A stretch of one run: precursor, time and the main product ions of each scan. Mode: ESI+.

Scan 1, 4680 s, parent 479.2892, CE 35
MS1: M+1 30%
337.330 : 100; 461.439 : 4

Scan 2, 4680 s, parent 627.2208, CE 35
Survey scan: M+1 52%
191.175 : 3; 299.088 : 4; 351.168 : 100; 365.333 : 10; 368.228 : 5;
369.207 : 3; 385.774 : 4; 407.342 : 2; 425.432 : 4; 445.275 : 3;
446.939 : 6; 469.417 : 2; 471.411 : 7; 485.383 : 4; 488.564 : 20;
489.300 : 24; 502.928 : 3; 505.865 : 5; 506.738 : 4; 523.059 : 3;
533.205 : 3; 551.273 : 4; 581.209 : 4; 590.643 : 3; 591.507 : 7;
599.229 : 4; 608.499 : 10; 609.448 : 25

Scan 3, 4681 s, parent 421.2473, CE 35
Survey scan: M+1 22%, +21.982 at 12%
145.017 : 5; 173.152 : 2; 193.193 : 3; 197.001 : 2; 211.131 : 2;
215.054 : 1; 223.169 : 1; 227.069 : 1; 241.135 : 12; 251.200 : 1;
259.246 : 6; 269.061 : 1; 277.263 : 2; 325.348 : 1; 343.339 : 2;
357.325 : 1; 361.357 : 2; 374.844 : 1; 375.444 : 6; 385.317 : 34;
389.225 : 2; 393.411 : 2; 403.265 : 100

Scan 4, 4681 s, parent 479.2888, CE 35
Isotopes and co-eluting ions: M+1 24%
337.334 : 100; 461.191 : 5

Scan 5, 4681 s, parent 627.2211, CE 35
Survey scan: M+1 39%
299.231 : 5; 309.944 : 2; 351.210 : 100; 365.233 : 9; 368.323 : 5;
375.253 : 2; 386.184 : 5; 409.406 : 2; 463.260 : 3; 469.245 : 2;
471.178 : 6; 478.155 : 2; 479.295 : 3; 485.448 : 3; 488.579 : 12;
489.245 : 33; 506.041 : 9; 506.972 : 3; 522.350 : 2; 550.982 : 3;
563.257 : 4; 567.357 : 2; 581.321 : 2; 591.349 : 3; 597.506 : 2;
599.427 : 2; 608.554 : 7; 609.328 : 20

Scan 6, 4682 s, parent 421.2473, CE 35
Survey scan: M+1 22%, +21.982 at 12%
145.086 : 6; 173.134 : 2; 193.151 : 4; 197.087 : 2; 211.133 : 2;
215.215 : 2; 223.171 : 1; 227.043 : 2; 241.153 : 13; 242.281 : 2;
251.241 : 1; 259.218 : 7; 260.271 : 1; 261.126 : 1; 269.108 : 1;
277.196 : 2; 325.284 : 2; 343.358 : 2; 357.341 : 2; 361.339 : 2;
375.355 : 6; 376.374 : 2; 385.325 : 33; 386.355 : 11; 389.314 : 1;
393.344 : 2; 403.285 : 100; 404.311 : 30

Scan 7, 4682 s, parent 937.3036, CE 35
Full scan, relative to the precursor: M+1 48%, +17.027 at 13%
525.412 : 41; 549.882 : 43; 573.189 : 56; 615.155 : 41; 626.756 : 34;
632.421 : 65; 678.228 : 40; 695.049 : 55; 732.258 : 62; 753.561 : 34;
770.652 : 66; 772.169 : 45; 789.775 : 96; 797.221 : 63; 798.514 : 69;
806.944 : 78; 807.613 : 100; 816.370 : 84; 817.291 : 34; 860.592 : 54;
875.649 : 76; 889.422 : 42; 891.486 : 58; 906.857 : 39; 914.547 : 39;
915.544 : 65; 918.454 : 48; 919.643 : 47

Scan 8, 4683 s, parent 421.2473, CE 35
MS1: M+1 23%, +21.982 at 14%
144.950 : 6; 173.098 : 2; 193.108 : 4; 197.112 : 1; 211.107 : 2;
215.195 : 2; 223.109 : 2; 225.225 : 1; 227.157 : 1; 241.112 : 13;
259.211 : 7; 261.219 : 1; 269.065 : 1; 277.224 : 2; 279.204 : 1;
325.374 : 1; 343.267 : 2; 357.274 : 1; 361.365 : 1; 375.310 : 7;
385.322 : 36; 393.420 : 2; 403.256 : 100

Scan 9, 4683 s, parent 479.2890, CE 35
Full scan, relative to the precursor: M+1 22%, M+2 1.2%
337.332 : 100; 461.249 : 5

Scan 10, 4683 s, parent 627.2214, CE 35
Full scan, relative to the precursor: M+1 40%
241.249 : 2; 297.193 : 2; 299.238 : 6; 325.233 : 1; 351.169 : 100;
365.204 : 8; 368.232 : 3; 369.216 : 2; 383.265 : 1; 386.128 : 3;
417.303 : 2; 445.354 : 4; 467.335 : 2; 470.838 : 1; 471.477 : 4;
478.654 : 1; 485.339 : 3; 489.274 : 29; 503.302 : 2; 506.125 : 5;
507.150 : 4; 581.626 : 1; 591.221 : 4; 608.433 : 2; 609.312 : 13

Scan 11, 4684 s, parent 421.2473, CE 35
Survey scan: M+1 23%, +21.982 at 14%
145.109 : 7; 173.122 : 2; 193.169 : 4; 197.110 : 2; 211.164 : 3;
215.083 : 2; 223.187 : 2; 227.201 : 1; 241.131 : 13; 242.232 : 2;
251.219 : 1; 259.211 : 7; 260.202 : 1; 261.281 : 1; 269.172 : 1;
277.256 : 2; 325.336 : 2; 343.282 : 2; 357.333 : 2; 361.375 : 1;
375.298 : 5; 376.383 : 2; 385.293 : 35; 386.399 : 11; 389.293 : 1;
393.401 : 2; 403.294 : 100; 404.317 : 29

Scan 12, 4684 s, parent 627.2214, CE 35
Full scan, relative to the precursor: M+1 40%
255.226 : 1; 296.969 : 2; 299.171 : 6; 351.190 : 100; 352.272 : 5;
364.657 : 1; 365.323 : 9; 417.297 : 1; 445.416 : 3; 463.408 : 3;
471.191 : 3; 472.274 : 1; 479.167 : 2; 485.201 : 3; 489.002 : 45;
490.192 : 3; 503.269 : 2; 506.518 : 2; 507.222 : 2; 591.366 : 4;
609.230 : 18; 610.189 : 3

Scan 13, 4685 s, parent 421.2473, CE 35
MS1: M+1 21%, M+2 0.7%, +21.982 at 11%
145.006 : 6; 193.189 : 4; 197.184 : 2; 211.148 : 2; 215.130 : 2;
223.090 : 2; 225.072 : 1; 227.099 : 2; 241.195 : 12; 251.099 : 1;
259.237 : 6; 277.261 : 3; 325.181 : 2; 343.209 : 2; 357.262 : 2;
374.676 : 1; 375.397 : 6; 385.290 : 38; 389.397 : 1; 393.358 : 2;
403.292 : 100

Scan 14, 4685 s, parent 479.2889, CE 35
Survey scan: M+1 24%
337.327 : 100; 461.418 : 3

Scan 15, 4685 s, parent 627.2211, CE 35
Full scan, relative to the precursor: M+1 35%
297.247 : 1; 299.196 : 4; 307.330 : 1; 351.183 : 100; 365.275 : 8;
368.175 : 1; 369.110 : 1; 386.067 : 1; 417.149 : 3; 425.419 : 1;
445.251 : 2; 463.399 : 3; 467.332 : 1; 471.214 : 5; 485.118 : 3;
488.376 : 10; 489.095 : 31; 503.213 : 2; 506.096 : 3; 507.137 : 2;
591.348 : 4; 609.231 : 15

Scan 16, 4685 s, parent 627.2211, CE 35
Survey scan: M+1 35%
191.161 : 1; 239.139 : 2; 241.245 : 1; 297.128 : 2; 299.220 : 5;
351.175 : 100; 352.283 : 1; 365.124 : 10; 417.316 : 3; 445.414 : 2;
463.414 : 1; 471.181 : 4; 485.181 : 4; 489.006 : 45; 490.089 : 1;
503.218 : 3; 506.530 : 2; 507.274 : 2; 591.353 : 5; 609.235 : 12;
610.424 : 2

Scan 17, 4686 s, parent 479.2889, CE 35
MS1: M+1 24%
337.350 : 100; 338.465 : 20; 461.285 : 5; 462.394 : 1

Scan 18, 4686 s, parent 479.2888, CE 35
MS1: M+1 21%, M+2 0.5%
337.332 : 100; 461.308 : 3

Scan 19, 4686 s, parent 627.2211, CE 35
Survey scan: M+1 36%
191.121 : 1; 241.152 : 1; 297.265 : 2; 299.217 : 7; 351.143 : 100;
365.290 : 7; 417.312 : 2; 445.350 : 3; 463.317 : 3; 471.260 : 6;
485.256 : 3; 488.435 : 5; 489.106 : 31; 503.178 : 3; 505.985 : 1;
507.128 : 3; 591.252 : 5; 608.632 : 2; 609.275 : 11

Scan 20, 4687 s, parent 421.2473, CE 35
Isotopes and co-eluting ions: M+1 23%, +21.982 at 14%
145.082 : 5; 173.107 : 1; 193.249 : 3; 197.131 : 2; 210.930 : 2;
215.211 : 2; 223.072 : 2; 225.070 : 1; 227.145 : 1; 241.050 : 12;
251.143 : 1; 259.214 : 6; 261.148 : 2; 269.160 : 1; 277.292 : 3;
325.395 : 1; 343.353 : 2; 357.342 : 1; 375.274 : 7; 385.281 : 38;
389.361 : 1; 393.359 : 2; 403.276 : 100

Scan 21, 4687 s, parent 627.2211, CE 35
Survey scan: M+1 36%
241.226 : 2; 297.256 : 1; 299.214 : 6; 351.171 : 100; 365.216 : 9;
417.337 : 2; 445.395 : 2; 463.365 : 2; 471.368 : 4; 485.200 : 3;
488.499 : 8; 489.102 : 40; 503.129 : 2; 507.068 : 4; 591.384 : 3;
608.659 : 1; 609.289 : 13

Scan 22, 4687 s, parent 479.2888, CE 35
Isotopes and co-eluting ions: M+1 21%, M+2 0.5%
337.335 : 100; 338.309 : 27; 461.305 : 5; 462.398 : 1

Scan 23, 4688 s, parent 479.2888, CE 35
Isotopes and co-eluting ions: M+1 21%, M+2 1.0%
337.352 : 100; 460.870 : 1; 461.516 : 3

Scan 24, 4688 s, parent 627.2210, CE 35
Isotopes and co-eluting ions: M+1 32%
297.249 : 2; 299.184 : 5; 325.030 : 1; 351.162 : 100; 365.195 : 8;
369.246 : 1; 417.279 : 2; 445.399 : 2; 461.393 : 1; 463.327 : 2;
471.281 : 6; 485.273 : 2; 489.087 : 38; 503.346 : 2; 506.388 : 2;
507.243 : 3; 591.461 : 3; 609.205 : 12

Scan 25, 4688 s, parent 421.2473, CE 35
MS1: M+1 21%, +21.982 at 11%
145.016 : 5; 173.005 : 1; 193.230 : 4; 197.153 : 2; 211.066 : 2;
215.168 : 1; 223.097 : 2; 227.140 : 1; 241.167 : 12; 259.162 : 6;
261.261 : 1; 269.007 : 1; 277.346 : 2; 325.296 : 2; 343.353 : 2;
357.384 : 2; 361.334 : 2; 375.253 : 7; 384.314 : 2; 385.357 : 32;
389.284 : 1; 393.340 : 2; 403.275 : 100

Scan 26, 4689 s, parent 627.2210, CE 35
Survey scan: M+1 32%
191.170 : 1; 241.154 : 1; 297.218 : 2; 299.146 : 5; 351.156 : 100;
365.207 : 9; 369.150 : 1; 417.400 : 2; 445.400 : 1; 461.310 : 1;
463.406 : 2; 471.232 : 5; 485.213 : 4; 488.435 : 7; 489.102 : 37;
503.178 : 3; 506.400 : 2; 507.218 : 2; 591.362 : 4; 609.204 : 12

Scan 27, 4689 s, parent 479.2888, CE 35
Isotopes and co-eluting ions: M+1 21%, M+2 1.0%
337.348 : 100; 338.359 : 25; 461.304 : 4; 462.290 : 1

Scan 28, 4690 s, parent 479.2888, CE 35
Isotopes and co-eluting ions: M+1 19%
337.345 : 100; 461.412 : 3

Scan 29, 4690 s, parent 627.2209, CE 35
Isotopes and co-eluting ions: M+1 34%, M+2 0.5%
191.137 : 1; 297.240 : 2; 299.254 : 6; 325.199 : 1; 351.152 : 100;
365.150 : 9; 417.170 : 2; 445.479 : 2; 461.189 : 1; 463.450 : 2;
467.355 : 1; 471.248 : 5; 485.210 : 3; 488.304 : 5; 489.072 : 34;
503.161 : 2; 506.283 : 1; 507.086 : 2; 591.334 : 4; 608.597 : 1;
609.269 : 12

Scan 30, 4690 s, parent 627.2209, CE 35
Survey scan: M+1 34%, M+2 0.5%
190.992 : 1; 241.209 : 1; 297.207 : 2; 299.223 : 6; 351.167 : 100;
365.156 : 10; 417.330 : 2; 445.358 : 2; 463.294 : 2; 471.283 : 4;
485.185 : 4; 488.406 : 6; 489.060 : 45; 503.221 : 3; 506.581 : 1;
507.232 : 2; 591.311 : 4; 608.637 : 1; 609.253 : 10

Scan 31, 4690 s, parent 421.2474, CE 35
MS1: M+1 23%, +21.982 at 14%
145.012 : 5; 173.012 : 1; 193.121 : 3; 197.129 : 2; 211.149 : 2;
215.138 : 2; 223.018 : 2; 225.207 : 1; 227.155 : 1; 241.105 : 13;
259.267 : 7; 261.228 : 1; 277.182 : 3; 279.204 : 1; 325.229 : 2;
343.307 : 2; 357.319 : 2; 361.419 : 1; 367.345 : 1; 375.398 : 8;
385.296 : 37; 393.367 : 2; 403.276 : 100

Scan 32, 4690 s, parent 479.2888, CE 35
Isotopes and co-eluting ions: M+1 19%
337.353 : 100; 338.385 : 28; 461.320 : 5; 462.396 : 1

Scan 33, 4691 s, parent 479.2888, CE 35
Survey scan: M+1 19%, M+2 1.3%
337.360 : 100; 460.785 : 1; 461.442 : 3

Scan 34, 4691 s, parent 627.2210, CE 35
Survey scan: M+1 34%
241.280 : 1; 297.196 : 1; 299.234 : 7; 325.100 : 1; 351.229 : 100;
365.212 : 9; 369.067 : 1; 417.345 : 2; 445.301 : 2; 463.451 : 3;
471.226 : 4; 485.322 : 3; 489.244 : 30; 503.214 : 2; 506.441 : 2;
507.313 : 2; 591.377 : 3; 608.517 : 1; 609.262 : 11

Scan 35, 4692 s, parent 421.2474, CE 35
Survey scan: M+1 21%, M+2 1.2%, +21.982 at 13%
145.049 : 6; 193.105 : 3; 197.097 : 2; 211.028 : 3; 213.115 : 1;
215.134 : 2; 223.119 : 2; 227.121 : 2; 240.062 : 1; 241.206 : 12;
251.121 : 1; 259.197 : 6; 277.280 : 2; 283.221 : 1; 325.303 : 2;
343.301 : 2; 357.411 : 2; 361.295 : 2; 375.344 : 6; 384.753 : 4;
385.413 : 29; 389.241 : 2; 393.359 : 2; 403.260 : 100

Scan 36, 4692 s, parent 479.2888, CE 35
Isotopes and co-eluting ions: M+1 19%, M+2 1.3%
337.351 : 100; 338.372 : 14; 461.289 : 4

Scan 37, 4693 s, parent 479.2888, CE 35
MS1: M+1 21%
337.310 : 100; 461.341 : 4

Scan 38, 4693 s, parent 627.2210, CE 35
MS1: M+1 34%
241.178 : 1; 297.148 : 2; 299.234 : 5; 351.187 : 100; 365.235 : 9;
369.228 : 1; 417.305 : 1; 445.228 : 2; 463.416 : 2; 471.231 : 5;
485.273 : 3; 489.029 : 39; 503.253 : 3; 507.129 : 3; 591.367 : 4;
609.201 : 12

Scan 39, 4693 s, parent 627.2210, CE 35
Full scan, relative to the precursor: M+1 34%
297.152 : 2; 299.151 : 5; 351.154 : 100; 365.149 : 10; 417.372 : 2;
445.359 : 1; 463.469 : 1; 471.289 : 5; 485.303 : 3; 488.417 : 7;
489.109 : 40; 503.193 : 2; 507.009 : 3; 591.313 : 3; 609.175 : 12

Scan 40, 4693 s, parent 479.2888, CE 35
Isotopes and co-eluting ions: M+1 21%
337.327 : 100; 338.330 : 22; 461.244 : 4; 462.309 : 2

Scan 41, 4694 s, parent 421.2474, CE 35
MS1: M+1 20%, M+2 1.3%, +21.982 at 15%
145.027 : 6; 170.996 : 1; 173.163 : 2; 193.192 : 4; 197.183 : 2;
211.126 : 2; 215.178 : 2; 223.152 : 2; 225.077 : 1; 227.082 : 1;
241.132 : 14; 251.144 : 2; 259.263 : 7; 261.158 : 1; 269.124 : 2;
277.152 : 3; 325.304 : 2; 343.360 : 2; 357.377 : 1; 361.339 : 2;
367.371 : 1; 375.357 : 7; 385.367 : 37; 389.394 : 1; 403.319 : 100

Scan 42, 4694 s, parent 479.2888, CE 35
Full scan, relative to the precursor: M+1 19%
337.347 : 100; 461.304 : 4

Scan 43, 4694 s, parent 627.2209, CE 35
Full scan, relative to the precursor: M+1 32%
239.238 : 1; 297.255 : 2; 299.218 : 5; 325.186 : 1; 351.180 : 100;
365.251 : 9; 417.308 : 2; 445.382 : 2; 463.339 : 2; 471.322 : 4;
485.166 : 3; 488.538 : 7; 489.223 : 30; 503.305 : 3; 507.083 : 3;
591.291 : 5; 609.224 : 12

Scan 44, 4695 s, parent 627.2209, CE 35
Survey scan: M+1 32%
191.090 : 1; 241.193 : 1; 297.229 : 2; 299.146 : 5; 351.280 : 100;
365.145 : 8; 417.199 : 3; 445.385 : 2; 463.391 : 2; 471.292 : 4;
485.311 : 3; 489.016 : 44; 503.208 : 3; 507.064 : 3; 591.262 : 3;
609.212 : 12

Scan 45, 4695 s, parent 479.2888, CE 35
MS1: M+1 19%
337.322 : 100; 338.329 : 37; 461.306 : 5; 462.391 : 2

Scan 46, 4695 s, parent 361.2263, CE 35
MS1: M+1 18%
151.101 : 2; 189.156 : 2; 217.116 : 1; 219.184 : 2; 231.144 : 1;
259.328 : 3; 277.191 : 8; 283.281 : 4; 297.279 : 3; 299.184 : 2;
301.305 : 5; 307.321 : 1; 315.260 : 12; 319.399 : 2; 325.388 : 9;
333.384 : 10; 343.288 : 100

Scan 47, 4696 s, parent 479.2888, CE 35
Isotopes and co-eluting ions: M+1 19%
337.333 : 100; 461.325 : 3

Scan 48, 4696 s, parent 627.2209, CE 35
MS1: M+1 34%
241.200 : 1; 297.262 : 1; 299.191 : 5; 351.169 : 100; 365.149 : 9;
417.315 : 2; 445.324 : 2; 463.416 : 2; 471.296 : 3; 485.355 : 3;
489.003 : 37; 503.272 : 2; 507.165 : 3; 591.332 : 4; 609.173 : 12

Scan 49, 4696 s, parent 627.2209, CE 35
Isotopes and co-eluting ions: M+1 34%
241.245 : 1; 297.209 : 1; 299.204 : 5; 351.170 : 100; 365.147 : 9;
417.242 : 2; 445.331 : 2; 463.312 : 2; 471.270 : 4; 485.272 : 3;
488.270 : 4; 489.055 : 40; 503.271 : 2; 506.980 : 2; 591.278 : 4;
609.203 : 12

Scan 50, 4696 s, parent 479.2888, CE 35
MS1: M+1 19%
337.324 : 100; 338.330 : 23; 461.273 : 4; 462.395 : 1

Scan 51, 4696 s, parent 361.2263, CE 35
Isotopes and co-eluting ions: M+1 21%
151.077 : 2; 189.173 : 2; 217.208 : 1; 219.214 : 1; 231.164 : 1;
241.139 : 1; 277.164 : 8; 283.264 : 3; 297.247 : 3; 299.255 : 2;
301.244 : 3; 307.237 : 2; 315.297 : 12; 325.274 : 11; 333.367 : 10;
343.253 : 100

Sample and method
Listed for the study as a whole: Petroselinum crispum, blank sample
Mass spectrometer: LTQ-FT (Thermo Fisher Scientific)
Run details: cultivar: Paramount; tissue: root; treatment: cultivation shelf grown, 15N labeled; organism: Petroselinum crispum
Project: LC-MS analysis of parsley
